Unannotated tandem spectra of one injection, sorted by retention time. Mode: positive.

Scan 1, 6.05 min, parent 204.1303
91.053   44
119.052   14
119.097   11
133.056   12
146.059   16
147.074   21
148.073   11
161.081   41
162.090   56
163.093   11
174.089   34
175.104   13
188.108   100
189.115   65

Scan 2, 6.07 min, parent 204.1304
91.053   47
93.069   12
106.057   10
107.096   12
119.050   17
131.084   14
147.065   47
148.068   28
161.083   40
162.091   100
163.098   31
174.092   80
175.093   16
188.108   100
189.113   83
189.180   11

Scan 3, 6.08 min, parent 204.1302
91.053   8
119.047   7
146.060   7
147.070   33
148.073   25
160.079   13
161.081   48
162.092   86
163.101   11
174.092   48
175.098   13
188.106   100
189.116   35
190.114   6

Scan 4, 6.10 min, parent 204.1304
77.037   7
91.055   16
105.072   7
115.049   9
116.068   6
119.053   8
120.078   10
132.079   8
146.064   9
147.067   50
147.121   6
148.072   21
149.083   10
150.088   18
160.077   9
161.081   45
162.092   65
162.146   6
163.095   16
172.080   8
174.091   68
175.095   18
176.109   8
188.106   100
188.228   8
189.114   63
190.114   11
202.116   8

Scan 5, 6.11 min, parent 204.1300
91.054   14
105.069   8
117.068   5
118.068   4
119.050   5
119.091   5
129.038   5
129.088   6
131.067   5
135.044   5
144.089   7
145.095   5
147.067   54
148.076   16
160.077   7
161.082   47
162.090   59
163.098   15
174.092   70
175.095   13
176.104   6
188.106   100
189.115   62
190.113   8

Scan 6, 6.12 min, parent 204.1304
91.054   19
103.055   7
117.066   5
119.050   9
131.079   6
133.049   6
134.093   6
135.098   5
146.062   7
147.066   33
148.073   17
150.094   12
160.074   19
161.084   63
162.093   73
163.097   22
174.092   74
175.098   23
176.111   5
188.108   100
189.115   55

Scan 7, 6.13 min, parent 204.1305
67.060   5
91.055   9
105.070   7
106.070   4
119.062   4
131.088   6
134.097   5
146.059   4
147.069   38
148.075   14
149.077   4
150.092   4
160.073   9
161.084   43
162.091   64
163.094   9
174.091   73
175.095   11
176.114   5
182.796   4
188.107   100
189.117   58
190.122   10
202.125   6

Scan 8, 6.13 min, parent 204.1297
80.048   4
91.056   23
103.054   5
105.071   6
117.071   5
119.049   7
120.078   8
129.070   5
134.094   6
135.083   7
144.077   6
146.059   4
147.066   35
148.077   12
149.083   6
160.077   13
161.083   40
162.092   68
163.096   24
164.105   7
174.093   63
175.097   13
176.112   9
188.108   100
189.115   53
190.113   7

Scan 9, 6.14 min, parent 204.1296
91.058   17
105.067   9
115.061   9
119.086   6
131.084   9
133.054   12
134.097   10
146.060   9
147.068   38
148.074   23
149.085   7
150.089   14
160.079   10
161.082   62
162.091   87
163.096   23
164.107   7
174.091   53
174.140   6
175.106   10
175.136   8
176.109   12
177.108   11
188.107   100
189.117   46
190.114   7
202.119   8

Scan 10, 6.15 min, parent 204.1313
91.053   38
92.064   6
104.031   7
105.068   15
116.062   6
119.048   9
147.069   49
148.080   17
150.095   7
161.085   44
162.092   60
164.104   9
174.092   72
175.097   19
176.107   7
188.108   100
189.115   54

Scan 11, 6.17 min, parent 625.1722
71.047   8
81.067   6
85.028   11
147.065   6
163.034   13
207.069   5
317.070   100
318.073   20
319.081   5
325.071   6
380.289   5
479.097   8

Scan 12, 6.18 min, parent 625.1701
85.029   11
86.043   2
97.041   2
129.056   6
145.047   3
147.067   5
163.041   5
310.698   2
317.065   100
318.072   16
319.077   5
325.081   2
352.255   2

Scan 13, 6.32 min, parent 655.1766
85.028   11
101.072   5
129.053   9
207.068   12
241.760   5
347.079   100
348.076   34
356.114   4

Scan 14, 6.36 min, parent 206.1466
65.037   11
91.057   30
132.019   21
146.044   9
148.076   48
149.088   23
162.091   100
162.161   12
163.098   95
164.104   14

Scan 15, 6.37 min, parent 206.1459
90.050   5
91.056   16
118.038   5
119.055   12
133.025   5
147.066   5
148.076   50
149.082   27
150.086   5
162.092   100
163.100   90
164.104   17
176.109   5

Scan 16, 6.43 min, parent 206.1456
91.054   9
104.027   2
119.049   5
147.041   4
148.076   54
149.082   27
150.089   8
162.092   92
163.098   100
164.104   13
165.108   3
176.104   2
190.122   4

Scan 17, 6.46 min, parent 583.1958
127.075   4
179.069   7
207.065   100
208.069   21
209.069   3
313.147   3
351.098   4
369.121   11
370.128   6

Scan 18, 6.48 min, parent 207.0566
89.036   4
91.055   22
104.030   4
119.048   14
121.118   5
133.106   4
135.048   7
147.044   11
148.076   62
149.021   5
149.084   15
150.092   10
162.091   94
163.099   100
164.106   14
176.107   7
190.127   4

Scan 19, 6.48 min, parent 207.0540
76.030   4
89.038   7
91.053   32
93.070   6
107.090   7
118.041   7
119.048   24
136.047   5
147.046   13
148.075   65
149.018   5
149.080   33
150.084   7
162.092   93
163.098   100
164.107   15
175.040   5
176.103   7
179.063   7
190.119   5
191.137   6

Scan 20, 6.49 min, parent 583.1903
175.047   4
179.074   6
207.065   100
208.072   12
225.128   3
351.104   4
369.118   12
370.112   5
370.164   4

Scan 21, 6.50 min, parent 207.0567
65.038   6
91.054   21
104.026   8
107.048   8
119.049   24
129.040   7
129.080   9
134.036   8
147.046   16
148.075   34
148.131   6
149.079   30
150.092   6
162.090   91
163.099   100
164.103   14
175.040   9
179.025   6
190.122   12

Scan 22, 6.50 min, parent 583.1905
175.039   13
179.071   12
197.074   4
207.065   100
207.137   4
208.066   14
208.185   4
351.100   8
369.127   15

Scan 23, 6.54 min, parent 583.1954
172.964   2
175.042   3
179.074   3
197.093   4
207.066   100
208.068   16
225.082   4
351.112   3
368.668   3
369.120   14
370.123   4
403.157   3

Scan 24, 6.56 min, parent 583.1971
175.042   8
179.070   6
197.078   3
207.065   100
208.066   13
209.074   3
209.100   2
225.073   3
351.100   6
353.106   2
369.124   11
370.128   3

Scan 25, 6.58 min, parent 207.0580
75.026   4
89.037   13
91.055   100
92.058   5
105.074   4
107.049   7
108.060   8
118.040   8
119.050   30
127.075   4
129.034   6
132.016   19
136.046   5
145.030   4
146.040   4
147.046   14
148.073   8
149.028   6
161.060   4
162.092   24
163.101   13
175.035   5
179.073   10

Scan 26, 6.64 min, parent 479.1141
85.027   17
97.028   5
109.028   6
127.054   7
301.108   5
317.066   100
318.067   22

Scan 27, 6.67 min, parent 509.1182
85.029   12
99.046   4
145.056   9
207.068   7
283.073   4
297.104   5
332.057   4
347.076   100
348.080   22
349.073   4

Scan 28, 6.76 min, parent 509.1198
69.033   2
81.035   2
85.028   10
97.031   3
127.040   3
145.044   3
145.067   2
149.095   3
347.076   100
348.080   24
349.063   3
349.119   2

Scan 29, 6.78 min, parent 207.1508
65.038   13
71.054   5
77.041   7
79.053   16
89.036   11
89.061   7
90.044   7
91.054   100
93.036   5
103.075   6
105.074   7
117.033   10
118.040   13
119.051   43
121.028   6
132.021   18
133.027   6
134.031   8
135.044   10
136.052   9
145.031   6
146.035   10
147.044   28
149.020   20
157.037   9
160.015   10
163.128   6
175.037   7

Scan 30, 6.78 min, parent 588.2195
90.053   5
147.042   5
202.094   7
207.067   100
208.067   13
209.083   5
220.118   68
221.119   8
225.102   8
291.100   5
297.775   5
351.100   6
369.117   17
480.901   5

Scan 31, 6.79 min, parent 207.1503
65.037   7
77.039   8
80.058   6
90.046   10
91.054   100
92.058   7
105.068   7
118.040   8
119.051   46
132.020   30
133.025   6
133.081   5
135.043   9
136.056   6
147.046   32
148.053   8
149.049   8
157.038   8
162.108   10
163.103   5
164.044   6
164.100   8
175.037   12
177.058   5
179.069   20

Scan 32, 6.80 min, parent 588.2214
107.086   6
184.094   5
202.111   13
207.066   100
208.065   16
220.116   81
221.124   5
222.146   5
323.125   5
351.109   12
369.127   12
370.117   7

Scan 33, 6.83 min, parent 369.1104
69.032   6
70.033   5
71.054   7
76.059   5
81.033   12
85.028   5
97.025   7
99.050   6
119.050   12
147.044   11
175.038   69
177.071   5
207.066   100
208.071   16
293.056   6
351.106   5

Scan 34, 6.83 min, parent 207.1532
65.037   8
77.038   10
79.056   7
80.092   5
89.039   13
91.053   100
92.056   5
104.025   7
105.028   6
118.040   6
119.049   51
120.049   5
120.078   5
132.024   26
134.035   7
135.045   12
136.048   11
146.033   6
147.041   29
148.038   4
149.025   25
157.043   7
163.047   7
164.043   7
175.036   7
179.073   8

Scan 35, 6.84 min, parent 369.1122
81.034   5
119.047   4
145.047   5
147.043   16
156.118   4
167.076   4
175.039   35
175.082   6
176.035   6
176.076   4
207.063   100
208.068   15

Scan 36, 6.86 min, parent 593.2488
97.037   3
119.049   5
175.036   5
207.064   100
208.070   14
209.153   6
335.984   3
351.105   4
369.114   20
370.134   5

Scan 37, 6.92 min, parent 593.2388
175.048   3
207.066   100
208.067   17
209.078   3
209.152   9
351.116   6
352.113   3
369.121   17
370.121   5
575.271   3

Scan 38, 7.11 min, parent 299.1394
69.066   2
71.012   2
79.052   5
81.069   11
83.049   100
84.052   4
93.069   8
95.049   3
95.083   8
97.067   4
107.050   3
107.084   4
108.094   3
117.074   3
118.090   2
119.086   2
125.061   16
135.043   3
135.117   10
137.055   3
137.128   3
139.076   6
147.078   3
161.061   2
163.075   6
191.069   4
207.096   3
235.140   3

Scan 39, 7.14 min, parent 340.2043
79.053   11
81.069   11
83.048   24
84.051   5
93.067   14
95.085   10
97.029   6
97.068   5
107.085   12
121.100   13
125.060   100
135.116   57
136.123   7
137.061   7
139.075   9
150.067   5
160.094   14
162.053   4
163.108   5
177.059   5
181.121   16
182.127   8
186.075   42
187.083   9
251.086   5
284.151   6
284.203   6
322.212   8

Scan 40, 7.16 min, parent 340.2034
79.055   16
81.069   17
83.049   30
93.068   23
95.088   21
97.067   9
107.048   4
107.086   13
121.102   9
125.060   100
126.064   12
135.116   71
136.119   7
137.063   6
139.074   10
142.088   6
145.105   4
160.098   15
163.108   7
181.125   13
186.077   57
187.076   10
222.151   5
256.156   5
284.151   14
285.150   6
322.197   6
323.188   5

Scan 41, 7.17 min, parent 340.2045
79.053   9
81.068   24
83.049   27
93.071   12
95.086   13
97.066   10
107.050   8
107.085   10
111.082   4
121.101   8
125.059   100
126.065   5
135.117   65
136.117   7
137.064   4
139.074   13
142.093   4
143.086   4
145.098   4
160.097   21
163.114   4
181.119   17
186.077   53
187.078   8
188.120   3
240.156   4
284.151   10
322.208   8

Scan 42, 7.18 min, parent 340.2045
79.053   8
81.069   18
83.049   22
93.069   11
94.074   3
95.086   16
97.065   6
107.084   9
109.101   6
111.081   4
119.089   3
121.106   5
125.059   100
126.063   10
135.116   56
136.119   4
137.060   5
139.075   7
142.086   5
153.127   3
160.097   15
163.111   4
181.121   10
186.077   40
187.081   3
251.101   3
284.145   8
322.196   11

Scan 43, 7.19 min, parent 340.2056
67.053   3
79.054   11
81.069   13
83.048   20
93.070   14
95.085   18
97.064   11
107.050   5
107.085   10
109.098   4
121.099   5
125.059   100
126.061   8
135.117   47
136.117   7
137.058   3
139.076   7
142.084   6
160.097   15
163.109   4
181.123   14
182.118   3
186.076   38
187.080   6
284.147   15
322.197   6
323.214   3
340.210   21

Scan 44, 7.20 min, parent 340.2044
79.055   10
81.070   14
82.075   3
83.048   29
86.061   3
93.071   13
95.086   14
96.089   3
97.068   6
107.047   7
107.085   14
121.100   7
125.060   100
126.065   8
135.117   66
136.118   8
137.060   3
137.136   3
139.074   11
142.083   4
153.127   5
160.096   21
163.113   5
181.125   12
186.077   36
187.082   4
284.145   10
322.203   9

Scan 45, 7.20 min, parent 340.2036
79.054   6
81.070   21
83.050   29
93.069   13
94.073   4
95.085   20
97.065   9
107.086   14
109.101   4
121.101   11
125.059   100
126.064   13
135.116   58
136.120   8
137.060   4
139.075   13
142.085   6
153.128   5
160.097   19
163.114   4
181.121   17
186.077   40
187.078   5
188.083   4
238.142   4
284.149   13
322.201   7
340.206   30

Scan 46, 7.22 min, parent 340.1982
79.054   12
81.071   9
83.049   28
93.071   11
95.085   16
97.063   10
107.049   3
107.085   12
109.107   4
121.097   6
125.061   100
126.064   6
135.117   63
136.116   3
137.128   4
139.077   14
142.086   4
153.127   5
156.072   4
160.099   19
163.111   6
181.124   16
186.077   47
187.081   7
225.104   4
284.151   12
285.197   3
322.205   12

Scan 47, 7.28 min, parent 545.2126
81.070   3
141.094   3
175.038   3
207.065   100
208.070   14
351.100   5
369.120   16
370.111   8

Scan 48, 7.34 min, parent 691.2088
75.048   10
79.052   6
81.069   29
155.098   7
165.093   33
169.060   6
183.101   39
184.116   6
207.067   6
309.147   8
327.145   13
345.165   20
347.078   100
348.080   20
349.082   6

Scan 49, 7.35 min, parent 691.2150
75.044   15
79.066   4
81.070   34
97.025   5
107.048   7
127.049   5
137.094   16
155.110   9
165.091   41
166.106   5
183.101   39
184.102   10
184.139   5
207.066   4
279.091   5
309.125   6
309.176   8
327.138   17
328.147   8
345.155   28
347.074   100
347.211   6
348.082   19
398.848   4

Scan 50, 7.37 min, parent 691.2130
75.044   16
79.053   7
81.070   39
97.031   3
107.049   4
109.103   4
127.072   3
137.095   10
155.102   4
165.091   37
166.097   7
167.050   4
183.103   49
207.073   4
309.134   4
309.202   4
327.138   14
345.154   25
346.152   4
346.200   4
347.076   100
347.185   3
348.076   21
349.085   5
380.735   3
537.217   3

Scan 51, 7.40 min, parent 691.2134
59.050   3
75.043   14
79.053   5
81.069   27
82.070   2
97.031   3
107.052   3
137.097   12
155.101   2
165.092   32
166.093   3
183.100   34
184.100   3
207.064   4
299.161   2
309.130   7
327.143   16
328.150   2
345.155   19
346.150   7
347.075   100
348.080   19
349.079   4
397.157   2

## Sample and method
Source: Eremophila latrobei
MS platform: micrOTOF-Q II
Phylogenetic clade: h10
Material: leaf extract
Setting: eremean
Dataset: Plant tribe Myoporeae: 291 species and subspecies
